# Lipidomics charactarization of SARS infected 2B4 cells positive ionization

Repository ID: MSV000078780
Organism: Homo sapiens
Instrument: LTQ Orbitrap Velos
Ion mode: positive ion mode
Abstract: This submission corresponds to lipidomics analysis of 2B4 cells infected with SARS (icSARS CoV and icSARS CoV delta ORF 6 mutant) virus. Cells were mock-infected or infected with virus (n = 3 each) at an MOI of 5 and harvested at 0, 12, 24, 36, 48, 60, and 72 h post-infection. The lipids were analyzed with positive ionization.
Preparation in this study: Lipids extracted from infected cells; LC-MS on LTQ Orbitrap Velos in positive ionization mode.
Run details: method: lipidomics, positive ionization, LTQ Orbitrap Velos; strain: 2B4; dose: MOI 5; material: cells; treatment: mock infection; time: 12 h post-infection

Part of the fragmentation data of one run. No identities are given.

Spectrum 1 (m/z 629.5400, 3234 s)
(295.2139,172)
(313.2408,518)
(341.3082,929)
(342.3047,379)
(343.3820,238)
(345.2807,204)
(387.2892,700)
(389.3064,843)
(611.5809,999)
(612.6230,258)

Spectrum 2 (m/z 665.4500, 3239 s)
(335.3889,10)
(552.3425,47)
(553.3624,122)
(607.4730,12)
(608.4505,202)
(609.4183,999)
(610.0546,39)
(630.6746,16)
(647.6054,17)
(648.6146,13)

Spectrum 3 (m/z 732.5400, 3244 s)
(184.0852,735)
(339.2897,30)
(340.2941,52)
(341.3141,29)
(365.2789,23)
(392.3084,125)
(393.3214,209)
(394.3153,133)
(591.6151,999)
(714.6047,72)

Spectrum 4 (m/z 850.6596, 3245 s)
(184.0096,999)
(184.8319,31)
(551.5182,48)
(577.5359,74)
(651.5453,155)
(665.5587,20)
(709.6173,128)
(790.7468,44)
(791.6210,33)
(850.6536,108)

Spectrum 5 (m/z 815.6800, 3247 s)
(184.0102,999)
(184.9943,240)
(186.0173,66)
(629.7098,21)
(630.6670,146)
(756.6317,24)
(757.5191,28)
(773.6089,12)
(796.8571,25)
(797.7252,262)

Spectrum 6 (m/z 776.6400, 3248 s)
(184.0203,999)
(185.0053,249)
(186.0011,80)
(385.2491,102)
(390.2515,44)
(392.2667,300)
(635.5934,27)
(652.6332,166)
(733.5261,47)
(758.5859,67)

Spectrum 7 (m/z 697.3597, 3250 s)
(305.2920,180)
(323.3003,999)
(339.9866,218)
(557.4517,77)
(573.4943,59)
(585.4827,75)
(623.6378,67)
(641.4821,859)
(679.7242,631)
(680.3703,731)

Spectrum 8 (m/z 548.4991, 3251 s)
(264.2897,28)
(270.3297,10)
(419.2668,37)
(461.0017,32)
(474.2772,26)
(475.3914,999)
(476.0334,30)
(530.5969,145)
(531.4569,309)
(539.9445,29)

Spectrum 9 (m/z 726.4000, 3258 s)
(333.3158,89)
(334.3171,274)
(340.0015,198)
(341.0217,68)
(351.3126,369)
(352.3382,999)
(363.3336,84)
(364.2454,297)
(365.2309,117)
(709.2429,898)

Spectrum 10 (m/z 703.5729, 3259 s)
(184.0285,999)
(184.7806,21)
(339.2719,75)
(340.2671,90)
(364.2402,333)
(365.2396,313)
(391.3360,16)
(392.2628,13)
(393.3338,14)
(685.5772,241)

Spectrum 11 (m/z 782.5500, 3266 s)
(184.0086,362)
(391.3303,76)
(392.2983,186)
(421.3373,114)
(599.5436,129)
(602.6091,356)
(620.6226,143)
(641.6021,999)
(723.5375,714)
(764.6382,86)

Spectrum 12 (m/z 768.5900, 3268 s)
(184.0234,207)
(392.2858,18)
(406.3531,12)
(627.5548,999)
(628.1676,49)
(709.5323,103)
(725.5423,35)

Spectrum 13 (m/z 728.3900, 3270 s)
(334.3315,247)
(339.2614,207)
(351.3342,316)
(352.3313,961)
(353.3485,230)
(354.3433,191)
(390.2541,999)
(392.2677,653)
(710.7228,535)
(711.4167,831)

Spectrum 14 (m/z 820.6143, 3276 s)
(184.0275,999)
(185.0072,53)
(460.3918,76)
(549.4786,133)
(635.6773,107)
(679.6468,231)
(761.5494,226)
(762.5886,56)
(802.6768,96)
(803.6258,58)

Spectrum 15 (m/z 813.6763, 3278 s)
(184.0420,999)
(627.6124,18)
(628.5562,141)
(754.6353,20)
(795.7153,252)

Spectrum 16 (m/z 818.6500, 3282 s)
(184.0269,999)
(185.0001,216)
(186.0296,52)
(385.2981,32)
(434.3345,129)
(633.6271,246)
(677.6109,50)
(759.5691,136)
(775.6281,31)
(800.7458,63)

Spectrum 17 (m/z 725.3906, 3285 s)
(333.3175,216)
(339.9672,191)
(351.3205,999)
(364.2906,16)
(706.8032,22)
(708.2793,588)
(708.9110,11)

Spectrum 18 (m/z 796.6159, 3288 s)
(184.0500,999)
(184.9964,56)
(523.5311,36)
(613.5913,38)
(616.7635,39)
(655.6255,871)
(736.6064,50)
(737.6051,968)
(753.5981,136)
(779.5205,41)

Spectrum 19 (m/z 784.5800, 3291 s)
(184.0001,999)
(392.2949,63)
(393.2452,64)
(599.5607,42)
(601.4845,58)
(604.6273,57)
(643.6191,318)
(724.5673,123)
(725.5208,457)
(766.6685,132)

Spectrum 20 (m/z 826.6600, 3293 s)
(184.0232,551)
(185.0172,40)
(627.5573,999)
(641.6599,45)
(685.6519,733)
(725.4771,35)
(767.5372,82)
(768.5209,29)
(783.5287,27)
(808.5990,40)

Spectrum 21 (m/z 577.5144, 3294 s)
(239.1829,167)
(264.2257,144)
(265.2212,466)
(292.2985,67)
(293.2972,66)
(321.2496,108)
(503.5613,64)
(547.6006,85)
(559.5842,579)
(577.5201,999)

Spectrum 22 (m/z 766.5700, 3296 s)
(184.0320,484)
(264.2306,431)
(378.2667,64)
(406.3073,104)
(586.6137,769)
(588.6632,108)
(604.6359,219)
(625.5469,999)
(707.5374,190)
(723.5468,96)

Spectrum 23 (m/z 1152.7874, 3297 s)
(630.6343,30)
(648.7152,219)
(666.6756,29)
(810.7079,27)
(828.6658,34)
(972.8499,164)
(1017.5392,24)
(1134.8754,999)
(1135.7174,47)
(1137.8037,23)

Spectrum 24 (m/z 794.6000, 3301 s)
(184.0495,999)
(389.2849,26)
(406.3132,67)
(523.5302,29)
(526.3625,28)
(614.6606,27)
(653.6003,884)
(735.5977,271)
(776.5894,43)
(794.5984,32)

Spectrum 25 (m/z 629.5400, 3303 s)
(262.2129,154)
(264.2273,133)
(271.2221,99)
(341.2901,999)
(342.2783,389)
(343.2772,243)
(345.2520,241)
(468.4200,89)
(610.6260,155)
(611.6119,478)

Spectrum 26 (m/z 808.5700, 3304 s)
(184.0169,766)
(392.2611,739)
(417.3146,361)
(446.2922,352)
(625.5403,134)
(628.6091,468)
(646.5950,200)
(667.6065,999)
(749.5344,739)
(790.6134,235)

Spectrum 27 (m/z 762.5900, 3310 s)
(184.0318,999)
(185.0113,175)
(186.0123,60)
(378.2876,21)
(577.5270,221)
(621.6396,12)
(762.5849,24)

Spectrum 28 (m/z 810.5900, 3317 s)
(184.0145,755)
(392.2773,91)
(393.2717,105)
(625.5306,144)
(627.5817,139)
(630.6373,138)
(669.6467,131)
(750.6068,295)
(751.5828,999)
(792.7068,76)

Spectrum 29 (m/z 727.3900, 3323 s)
(351.3598,814)
(352.3536,344)
(353.3849,587)
(364.2690,515)
(365.2339,472)
(586.5697,209)
(668.5335,999)
(671.4976,248)
(709.7198,609)
(710.4048,955)

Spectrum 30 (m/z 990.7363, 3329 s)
(643.0985,224)
(648.5295,345)
(666.7670,214)
(838.8030,365)
(854.7426,999)
(864.3926,186)
(906.7207,260)
(911.4941,230)
(972.9120,446)
(973.9056,316)

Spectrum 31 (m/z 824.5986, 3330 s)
(91.0536,19)
(95.0849,32)
(109.1003,21)
(119.0846,27)
(133.1001,22)
(184.0719,999)
(203.1776,35)
(330.2766,19)
(397.3644,246)
(683.5916,155)

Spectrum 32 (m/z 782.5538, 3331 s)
(95.0849,21)
(146.9805,112)
(184.0719,999)
(264.2664,28)
(363.2861,81)
(391.3172,105)
(392.2883,27)
(420.3201,21)
(577.5141,47)
(599.4960,66)

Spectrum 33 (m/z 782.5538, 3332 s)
(184.0092,464)
(363.2695,150)
(391.3043,270)
(392.2708,697)
(420.3096,627)
(599.5170,184)
(602.5950,97)
(641.6011,325)
(723.5059,999)
(764.6115,202)

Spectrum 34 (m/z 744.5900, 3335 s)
(183.9976,999)
(339.2479,48)
(378.2405,75)
(392.2678,113)
(406.2971,199)
(420.3075,57)
(504.3330,80)
(603.5513,839)
(604.1573,39)
(726.5996,85)

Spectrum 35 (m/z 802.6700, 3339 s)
(184.0480,317)
(185.0577,32)
(603.6563,70)
(617.5947,38)
(640.6899,999)
(660.7314,20)
(661.6476,232)
(759.5727,121)
(760.5815,39)
(784.6680,39)

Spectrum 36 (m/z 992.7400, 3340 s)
(648.8520,206)
(663.7196,450)
(668.5797,247)
(808.5313,353)
(821.4343,213)
(856.4855,967)
(857.2988,314)
(907.3829,264)
(974.8888,649)
(975.8407,999)

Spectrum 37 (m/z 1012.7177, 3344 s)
(850.6677,210)
(851.6706,31)
(956.5140,9)
(1012.7181,999)

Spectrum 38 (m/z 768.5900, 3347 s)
(184.0060,223)
(341.2893,13)
(627.5418,999)
(628.1561,50)
(709.5209,139)
(725.5307,38)

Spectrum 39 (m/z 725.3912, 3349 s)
(333.3223,248)
(339.9797,207)
(351.3198,999)
(362.2316,163)
(364.2445,594)
(365.2379,491)
(666.4955,349)
(669.5266,166)
(707.7225,334)
(708.4086,483)

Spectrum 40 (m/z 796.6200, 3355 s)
(183.9991,359)
(264.2130,28)
(459.2343,28)
(604.6129,58)
(616.6270,999)
(618.6431,106)
(634.6183,452)
(655.5930,328)
(737.5720,293)
(753.6069,29)

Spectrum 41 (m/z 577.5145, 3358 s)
(135.0818,27)
(237.1856,29)
(239.1879,162)
(247.1859,65)
(265.2223,312)
(321.2629,104)
(503.5096,56)
(521.4301,31)
(559.4813,40)
(577.5225,999)

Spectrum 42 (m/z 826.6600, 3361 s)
(184.0038,642)
(184.9459,28)
(627.5430,999)
(641.5765,38)
(683.6396,24)
(684.6202,35)
(685.6308,675)
(725.4929,36)
(767.5308,58)
(808.7534,23)

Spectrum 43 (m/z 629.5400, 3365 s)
(264.2259,456)
(265.2183,143)
(267.2034,45)
(271.2185,90)
(289.2071,77)
(341.2852,999)
(342.2631,449)
(343.2692,258)
(345.2573,227)
(611.6154,61)

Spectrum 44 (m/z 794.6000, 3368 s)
(184.0371,999)
(185.0422,32)
(406.4041,29)
(434.3704,125)
(523.4800,56)
(526.3346,29)
(614.7477,32)
(653.6214,989)
(735.5922,377)
(776.6383,41)

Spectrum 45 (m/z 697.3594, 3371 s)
(305.2808,189)
(323.2943,999)
(339.9649,250)
(573.4816,226)
(599.4426,87)
(638.5561,63)
(641.5482,556)
(678.8220,100)
(679.7374,732)
(680.3736,689)

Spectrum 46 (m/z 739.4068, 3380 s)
(265.2770,71)
(303.2501,59)
(339.9742,193)
(347.3644,272)
(365.3384,999)
(378.3087,70)
(603.5579,74)
(683.5930,56)
(721.7036,100)
(722.3863,446)

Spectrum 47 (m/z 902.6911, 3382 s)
(184.0007,999)
(592.5744,93)
(603.6527,145)
(719.7256,66)
(766.6151,62)
(782.6674,36)
(843.7258,62)
(885.7754,38)
(892.4767,31)
(902.6813,146)

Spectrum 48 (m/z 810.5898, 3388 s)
(184.0118,733)
(421.3292,140)
(625.5332,136)
(627.5745,161)
(630.6464,281)
(648.6697,118)
(669.6271,364)
(750.5614,103)
(751.5637,999)
(752.5936,221)

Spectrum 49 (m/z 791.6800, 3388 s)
(184.0249,449)
(185.0224,116)
(186.0246,40)
(605.5955,98)
(606.5823,999)
(607.4460,26)
(650.5587,77)
(732.5442,21)
(773.6582,50)
(791.6769,24)

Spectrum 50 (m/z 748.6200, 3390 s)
(183.9949,999)
(184.9445,58)
(186.0023,13)
(364.2413,276)
(385.2533,104)
(390.2574,21)
(606.6149,16)
(607.5645,155)
(705.4943,14)
(730.6726,63)

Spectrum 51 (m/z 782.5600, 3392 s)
(184.0389,422)
(363.2612,45)
(391.3165,46)
(392.2901,117)
(420.3162,193)
(599.5361,165)
(602.6221,70)
(641.6099,166)
(723.5204,999)
(764.6514,61)

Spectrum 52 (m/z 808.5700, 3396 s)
(184.0100,423)
(389.2701,298)
(392.2679,166)
(417.3296,74)
(420.3163,999)
(625.5347,79)
(628.6107,119)
(667.6223,174)
(749.5292,411)
(790.6405,157)

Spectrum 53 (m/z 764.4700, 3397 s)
(184.0167,999)
(185.0036,249)
(378.2575,271)
(390.3754,304)
(407.3900,262)
(408.3929,795)
(579.5533,209)
(623.5303,722)
(640.6315,340)
(747.4330,309)

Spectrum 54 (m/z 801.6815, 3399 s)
(184.0016,999)
(184.9874,126)
(603.5348,43)
(617.5530,23)
(640.6456,35)
(661.6300,70)
(759.5492,63)
(760.5182,12)
(783.7333,19)
(784.6805,176)

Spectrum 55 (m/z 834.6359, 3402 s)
(183.9955,44)
(361.2536,132)
(420.3929,12)
(474.3560,999)
(475.0058,39)
(649.5233,16)
(693.6384,57)
(747.4999,21)
(775.6202,12)
(816.6607,109)

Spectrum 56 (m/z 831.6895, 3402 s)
(184.0165,999)
(184.9879,35)
(668.6906,38)
(669.6981,255)
(705.5391,40)
(772.5416,52)
(773.5406,64)
(788.6928,27)
(789.6025,29)
(813.7180,344)

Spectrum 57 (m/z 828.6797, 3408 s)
(184.0035,999)
(185.0106,52)
(629.5444,208)
(643.5596,31)
(648.7358,29)
(666.6674,96)
(687.7191,123)
(769.5231,74)
(785.5745,31)
(810.6343,216)

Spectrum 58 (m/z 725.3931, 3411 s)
(333.3158,273)
(351.3301,999)
(361.2371,214)
(362.2618,264)
(364.2408,855)
(365.2440,763)
(666.5040,426)
(669.5294,236)
(707.4692,453)
(708.3588,577)

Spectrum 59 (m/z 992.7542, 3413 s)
(650.8824,98)
(668.6998,999)
(830.6566,286)
(856.5665,661)
(857.5825,140)
(896.5955,75)
(903.7623,66)
(907.5860,76)
(974.8226,220)
(975.6410,148)

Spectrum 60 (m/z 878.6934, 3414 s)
(184.0012,999)
(184.8934,43)
(577.5306,59)
(579.5615,60)
(592.5498,39)
(605.5560,81)
(737.6486,148)
(742.5876,30)
(761.6031,46)
(819.6097,36)

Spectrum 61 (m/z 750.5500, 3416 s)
(184.0176,260)
(185.0276,85)
(359.2397,69)
(361.2746,186)
(364.2507,999)
(387.2850,457)
(390.2684,724)
(392.2924,264)
(609.5530,136)
(732.5476,322)

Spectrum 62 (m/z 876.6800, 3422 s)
(183.9971,999)
(577.5287,519)
(603.5474,243)
(605.6442,53)
(691.7308,111)
(735.6668,137)
(740.7228,48)
(817.6064,99)
(859.7874,93)
(876.6903,486)

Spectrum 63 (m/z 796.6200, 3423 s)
(184.0118,999)
(459.2279,108)
(521.4730,131)
(523.4722,127)
(551.5038,87)
(616.6194,201)
(634.6218,116)
(655.5955,751)
(737.5704,779)
(779.5992,109)

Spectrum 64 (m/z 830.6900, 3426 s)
(184.0243,999)
(185.0077,135)
(631.5968,48)
(645.6130,57)
(668.6959,175)
(689.6499,144)
(771.5138,130)
(787.6253,176)
(788.5944,47)
(812.7217,345)

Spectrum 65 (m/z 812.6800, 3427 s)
(184.0494,58)
(627.6015,175)
(630.6947,190)
(631.6976,695)
(632.6569,999)
(633.6570,85)
(634.6909,96)
(648.6719,77)
(649.6746,332)
(650.6561,428)

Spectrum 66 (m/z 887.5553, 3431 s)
(282.9738,362)
(341.3562,24)
(343.2867,37)
(605.5787,181)
(627.5366,999)
(628.6198,26)
(645.6752,31)
(649.6145,21)
(811.7073,112)
(869.5741,45)

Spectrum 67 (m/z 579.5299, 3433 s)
(123.0258,115)
(137.0450,131)
(151.0750,89)
(165.1100,69)
(221.1823,88)
(239.1713,999)
(249.2201,152)
(267.2116,715)
(561.3969,58)
(571.0294,82)

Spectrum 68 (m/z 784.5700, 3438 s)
(184.0138,391)
(390.2632,235)
(392.2721,999)
(393.3203,363)
(395.3438,72)
(446.3018,171)
(643.6291,89)
(724.5344,58)
(725.5157,198)
(766.6622,200)

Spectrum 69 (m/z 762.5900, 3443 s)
(184.0071,999)
(185.0150,198)
(186.0147,73)
(378.2441,14)
(577.5308,146)
(621.6192,79)

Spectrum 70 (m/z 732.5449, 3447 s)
(184.0170,999)
(313.2075,42)
(364.2272,144)
(369.3229,43)
(392.2452,121)
(393.2713,41)
(394.2997,30)
(420.3065,270)
(591.5417,114)
(714.5684,111)

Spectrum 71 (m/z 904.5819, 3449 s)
(184.0123,999)
(185.0627,39)
(592.4517,63)
(603.5780,35)
(605.6734,139)
(763.7955,62)
(768.6794,150)
(819.6458,29)
(845.7304,32)
(887.8274,117)

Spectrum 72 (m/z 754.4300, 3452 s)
(339.9598,177)
(361.3419,127)
(362.3307,356)
(379.3584,330)
(380.3540,999)
(392.2762,332)
(613.5369,181)
(695.5643,192)
(736.6025,146)
(737.3920,497)

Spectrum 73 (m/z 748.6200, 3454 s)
(184.0059,999)
(184.9574,74)
(186.0327,19)
(364.2333,395)
(385.2354,148)
(390.2798,34)
(563.5665,24)
(607.5690,151)
(705.4686,17)
(730.5343,81)

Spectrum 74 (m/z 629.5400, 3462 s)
(264.2260,396)
(271.2029,99)
(282.2408,63)
(289.2782,69)
(292.2418,57)
(341.2775,999)
(342.2647,472)
(343.2861,240)
(345.2544,235)
(612.5974,285)

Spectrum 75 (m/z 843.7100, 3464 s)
(184.0423,999)
(185.0329,278)
(186.1185,73)
(459.2784,92)
(505.2178,232)
(658.6012,80)
(758.4103,54)
(785.6063,94)
(825.7064,458)
(843.7054,55)

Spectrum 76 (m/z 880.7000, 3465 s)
(184.0161,999)
(184.9871,287)
(282.9869,124)
(286.9904,115)
(607.6008,120)
(621.4847,381)
(739.6575,393)
(793.5963,296)
(821.7774,225)
(880.7070,605)

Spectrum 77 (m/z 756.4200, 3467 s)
(342.0545,159)
(362.3754,351)
(364.3234,128)
(379.3523,264)
(380.3778,999)
(381.3691,217)
(382.4064,283)
(697.5776,323)
(738.7387,225)
(739.4076,599)

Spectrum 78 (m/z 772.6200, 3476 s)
(184.0352,999)
(378.2556,61)
(392.2798,60)
(460.3392,55)
(504.3719,37)
(631.5959,210)
(713.6321,26)
(729.4958,104)
(754.6344,52)
(772.6129,55)

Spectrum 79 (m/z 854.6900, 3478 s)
(183.9952,999)
(184.9635,69)
(655.5888,78)
(713.6453,304)
(769.6528,19)
(794.6905,101)
(795.6166,123)
(796.6124,78)
(836.5574,29)
(854.6800,171)

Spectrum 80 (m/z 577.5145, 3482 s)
(135.0712,28)
(237.1616,46)
(239.1938,163)
(247.2059,62)
(265.2179,311)
(321.2376,105)
(503.5053,61)
(521.4191,27)
(559.5166,39)
(577.5225,999)

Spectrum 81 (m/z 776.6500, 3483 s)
(183.9897,999)
(184.9350,68)
(385.2269,174)
(387.2535,48)
(390.2269,117)
(392.2466,487)
(577.4986,75)
(591.5579,225)
(635.5706,106)
(758.5385,92)

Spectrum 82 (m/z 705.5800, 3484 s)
(183.9860,999)
(184.9494,57)
(185.9907,16)
(392.2652,22)
(393.2477,21)
(453.2784,63)
(564.6096,21)
(579.3649,626)
(580.3741,58)
(687.6235,107)

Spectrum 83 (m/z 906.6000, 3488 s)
(183.9788,683)
(185.0353,204)
(607.6146,171)
(646.5452,283)
(770.5158,712)
(819.5396,160)
(821.5591,308)
(824.7798,999)
(888.6669,388)
(889.6630,277)

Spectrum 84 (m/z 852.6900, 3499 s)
(95.0849,15)
(104.1063,11)
(119.0848,11)
(124.9989,20)
(184.0721,999)
(203.1779,14)
(425.3954,87)
(711.6232,45)
(852.6830,655)

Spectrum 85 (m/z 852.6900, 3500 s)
(184.0123,78)
(425.4002,18)
(653.6531,10)
(711.6498,999)
(712.4946,37)
(792.6215,10)
(794.6341,14)

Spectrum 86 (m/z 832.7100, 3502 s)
(184.0380,68)
(281.0101,20)
(355.0649,78)
(356.0415,18)
(668.6850,116)
(669.7117,298)
(670.6781,999)
(671.2970,39)
(773.5317,54)
(814.7242,34)

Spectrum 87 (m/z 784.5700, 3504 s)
(184.0236,999)
(390.2414,131)
(392.2759,342)
(393.3092,137)
(446.4203,109)
(448.3437,107)
(643.6974,111)
(724.5135,83)
(725.5203,528)
(766.6261,127)

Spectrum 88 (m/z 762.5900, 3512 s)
(184.0027,999)
(185.0116,204)
(185.9798,85)
(378.2568,21)
(577.5171,246)
(621.5950,30)
(744.4802,13)

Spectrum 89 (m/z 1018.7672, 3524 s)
(658.4604,199)
(676.7498,185)
(720.8442,345)
(754.5302,219)
(882.7040,536)
(933.6522,699)
(965.7094,219)
(984.0054,184)
(1000.6939,999)
(1001.5408,177)

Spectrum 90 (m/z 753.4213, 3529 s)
(339.9635,160)
(361.2989,417)
(362.2241,109)
(364.2400,65)
(379.3555,999)
(392.2741,477)
(393.2633,419)
(612.5437,65)
(735.6272,220)
(736.3765,374)

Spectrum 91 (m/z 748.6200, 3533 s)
(184.0368,999)
(185.0564,62)
(186.0399,21)
(364.2432,574)
(385.2547,206)
(390.2682,55)
(563.5696,35)
(607.5862,182)
(705.5291,29)
(730.5373,121)

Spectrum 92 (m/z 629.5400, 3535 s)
(264.2117,80)
(267.2258,54)
(271.2122,82)
(289.2148,67)
(341.2920,999)
(342.2859,395)
(343.2950,245)
(345.2670,252)
(611.6696,59)
(612.5977,45)

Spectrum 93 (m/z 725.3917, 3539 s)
(333.3157,138)
(339.9597,112)
(351.3370,631)
(361.2450,211)
(362.2414,257)
(364.2359,999)
(365.2393,780)
(666.5045,619)
(707.6827,395)
(708.3808,294)

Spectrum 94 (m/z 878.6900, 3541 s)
(183.9955,594)
(577.5450,79)
(578.6871,24)
(579.5363,74)
(605.6337,107)
(737.6561,999)
(761.6618,35)
(791.5999,29)
(819.7102,66)
(861.8162,26)

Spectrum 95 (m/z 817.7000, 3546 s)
(183.9930,999)
(184.9864,170)
(185.9880,43)
(632.5915,39)
(655.7432,19)
(676.6647,10)
(758.5536,18)
(798.7508,77)
(799.7200,205)

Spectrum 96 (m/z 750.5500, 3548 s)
(119.0845,44)
(133.0996,45)
(184.0719,999)
(185.0755,252)
(186.0760,106)
(266.2813,60)
(361.2703,101)
(364.2578,82)
(387.2856,337)
(390.2733,61)

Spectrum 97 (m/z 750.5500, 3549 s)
(184.0044,125)
(359.2814,64)
(361.2325,161)
(364.2419,999)
(365.3275,66)
(387.2504,459)
(390.2606,720)
(392.2806,274)
(609.5509,135)
(732.5483,341)

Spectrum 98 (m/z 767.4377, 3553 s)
(183.9988,367)
(339.9646,126)
(375.3468,386)
(393.3719,999)
(625.6024,56)
(626.5461,631)
(627.5771,57)
(707.5063,141)
(708.4960,157)
(750.2689,448)

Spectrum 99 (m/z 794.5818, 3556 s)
(184.0213,990)
(264.2095,117)
(521.5378,49)
(523.5142,115)
(549.5226,48)
(614.6557,204)
(632.7610,92)
(653.5823,999)
(735.5690,271)
(794.5720,119)

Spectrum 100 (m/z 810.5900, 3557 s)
(184.0194,398)
(448.3621,76)
(537.5034,69)
(625.5566,117)
(630.6519,999)
(632.6591,113)
(648.6608,406)
(669.7067,72)
(750.6286,69)
(751.5529,421)

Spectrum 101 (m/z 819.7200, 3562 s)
(184.0322,999)
(185.0278,255)
(186.0258,84)
(463.1906,59)
(634.6222,130)
(678.6354,23)
(760.5972,46)
(761.7067,25)
(801.7263,140)
(802.5996,23)

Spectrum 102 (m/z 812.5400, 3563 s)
(183.9964,137)
(339.2738,129)
(390.2710,135)
(474.3582,999)
(627.5502,743)
(631.6565,122)
(632.6496,71)
(752.5741,65)
(753.6423,72)
(794.6779,164)

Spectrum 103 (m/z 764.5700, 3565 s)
(183.9962,503)
(184.9673,136)
(186.0839,83)
(378.2540,256)
(387.3235,99)
(578.6978,85)
(579.5525,370)
(605.5697,108)
(623.5200,999)
(746.6795,102)

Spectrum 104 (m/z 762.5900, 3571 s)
(184.0081,999)
(185.0013,214)
(186.0162,96)
(378.2523,31)
(385.3100,11)
(506.3470,11)
(577.5424,415)
(621.6835,25)
(744.5989,20)

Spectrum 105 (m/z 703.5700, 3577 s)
(184.0191,999)
(184.9183,40)
(339.2824,27)
(340.2738,39)
(364.2455,118)
(365.2501,109)
(685.6070,193)

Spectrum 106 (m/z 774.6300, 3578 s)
(184.0076,999)
(184.9973,20)
(385.2323,42)
(390.2499,121)
(510.4042,18)
(589.5856,22)
(633.6030,191)
(731.5109,103)
(732.5637,14)
(756.5667,28)

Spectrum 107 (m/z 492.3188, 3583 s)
(396.4001,14)
(419.2495,23)
(435.2340,25)
(436.2237,185)
(450.4122,18)
(473.4316,25)
(474.4301,157)
(475.2886,999)
(476.1397,37)
(483.5667,35)

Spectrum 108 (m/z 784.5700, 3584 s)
(184.0189,999)
(390.2524,73)
(392.2801,136)
(446.3506,77)
(599.5506,52)
(601.5151,72)
(643.5729,94)
(724.5528,87)
(725.5356,521)
(766.6390,70)

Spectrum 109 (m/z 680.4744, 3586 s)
(385.4492,18)
(568.3954,45)
(623.4260,57)
(624.4765,301)
(634.7300,18)
(644.7492,19)
(661.7902,76)
(662.7625,999)
(663.5208,100)
(672.0088,22)

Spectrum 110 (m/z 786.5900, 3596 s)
(183.9956,787)
(339.2468,54)
(364.2490,54)
(392.2711,999)
(395.3020,317)
(420.2619,111)
(448.3229,327)
(474.3395,87)
(645.6580,38)
(768.6077,208)

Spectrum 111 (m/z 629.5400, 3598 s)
(264.2197,147)
(267.2331,64)
(271.1925,96)
(289.2137,76)
(341.2785,999)
(342.2812,395)
(343.2924,283)
(345.2531,231)
(611.4682,51)
(612.5278,62)

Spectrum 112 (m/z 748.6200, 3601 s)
(184.0056,999)
(184.9689,80)
(186.0034,21)
(364.2107,696)
(385.2375,267)
(390.2663,64)
(563.5818,39)
(607.5739,201)
(705.5071,33)
(730.4583,136)

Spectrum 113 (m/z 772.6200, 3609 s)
(184.0256,999)
(194.9275,27)
(504.4946,23)
(600.5906,25)
(631.5826,208)
(713.5952,40)
(729.5087,138)
(730.4720,37)
(754.6071,52)
(755.6522,24)

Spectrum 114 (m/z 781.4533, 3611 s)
(339.9775,133)
(389.3989,412)
(392.2794,34)
(407.3751,999)
(408.0378,37)
(656.6734,129)
(657.6575,82)
(721.5114,53)
(722.5089,37)
(764.3220,297)

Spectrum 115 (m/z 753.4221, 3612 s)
(339.9550,139)
(361.2995,464)
(362.2595,200)
(364.2394,120)
(379.3433,999)
(392.2750,791)
(393.2756,774)
(612.5493,117)
(735.5543,388)
(736.3757,418)

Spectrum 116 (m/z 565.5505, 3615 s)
(169.1228,217)
(183.0859,214)
(239.2025,169)
(253.2206,407)
(281.3306,248)
(291.2536,239)
(297.2725,309)
(309.2627,999)
(547.5198,175)
(565.5477,615)

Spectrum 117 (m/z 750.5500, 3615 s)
(95.0848,49)
(119.0846,53)
(184.0718,999)
(185.0754,250)
(186.0760,126)
(266.2828,84)
(361.2701,88)
(364.2577,100)
(387.2856,390)
(390.2730,68)

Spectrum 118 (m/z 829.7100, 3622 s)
(184.0027,999)
(184.9566,50)
(630.5501,81)
(667.7553,77)
(688.7265,350)
(770.5781,44)
(771.5781,138)
(811.7272,235)
(812.7528,24)
(829.7126,64)
